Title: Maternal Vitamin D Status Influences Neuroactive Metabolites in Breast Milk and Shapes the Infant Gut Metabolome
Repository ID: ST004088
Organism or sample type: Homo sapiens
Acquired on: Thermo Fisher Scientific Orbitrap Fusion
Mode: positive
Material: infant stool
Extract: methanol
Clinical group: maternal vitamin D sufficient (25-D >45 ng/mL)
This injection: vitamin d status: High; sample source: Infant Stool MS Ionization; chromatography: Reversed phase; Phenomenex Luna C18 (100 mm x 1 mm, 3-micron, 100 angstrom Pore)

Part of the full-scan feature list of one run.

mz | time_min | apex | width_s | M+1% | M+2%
620.4204 | 13.45 | 2.0e4 | 10 | - | -
376.6242 | 13.47 | 7.1e4 | 10 | - | -
232.1455 | 13.47 | 6.1e4 | 9 | 26 | -
371.3383 | 13.49 | 2.1e4 | 6 | - | -
377.1259 | 13.49 | 2.9e4 | 9 | - | -
302.2325 | 13.50 | 5.7e4 | 7 | 17 | -
457.3004 | 13.50 | 3.5e4 | 11 | - | -
130.0652 | 13.50 | 2.8e4 | 8 | - | -
254.1586 | 13.51 | 7.2e4 | 8 | 32 | -
430.2254 | 13.51 | 6.7e4 | 8 | 24 | -
206.0812 | 13.51 | 4.6e4 | 7 | - | -
238.1074 | 13.51 | 2.4e4 | 8 | - | -
131.0856 | 13.51 | 1.6e4 | 25 | - | -
128.1070 | 13.52 | 1.1e5 | 19 | - | -
474.3268 | 13.52 | 3.5e4 | 13 | - | -
502.3581 | 13.52 | 2.4e4 | 11 | - | -
295.2115 | 13.52 | 1.6e4 | 16 | - | -
302.1022 | 13.54 | 1.0e5 | 8 | 16 | -
248.1679 | 13.54 | 4.4e4 | 6 | - | -
619.3888 | 13.55 | 2.4e4 | 9 | 30 | -
414.0745 | 13.55 | 2.0e4 | 8 | - | -
195.6356 | 13.57 | 9.0e4 | 9 | 24 | -
511.2830 | 13.57 | 1.9e4 | 8 | - | -
269.1369 | 13.57 | 3.4e4 | 8 | 26 | -
636.4152 | 13.57 | 2.8e4 | 10 | 33 | -
361.1395 | 13.60 | 9.6e4 | 8 | - | -
217.1071 | 13.63 | 4.2e4 | 12 | - | -
265.1507 | 13.63 | 2.1e4 | 13 | - | -
362.1428 | 13.64 | 1.8e4 | 9 | - | -
518.3529 | 13.64 | 3.7e4 | 11 | 29 | -
239.0890 | 13.64 | 1.5e4 | 9 | - | -
244.1455 | 13.65 | 6.9e4 | 11 | 27 | -
224.1662 | 13.65 | 3.6e4 | 8 | 41 | -
501.3264 | 13.65 | 3.2e4 | 12 | 27 | -
173.0808 | 13.65 | 2.1e4 | 12 | - | -
546.3841 | 13.65 | 1.9e4 | 11 | - | -
215.6529 | 13.66 | 4.0e4 | 6 | 29 | -
294.1547 | 13.66 | 1.9e4 | 8 | - | -
191.0914 | 13.66 | 1.7e4 | 7 | - | -
332.2118 | 13.66 | 1.6e4 | 10 | 57 | -
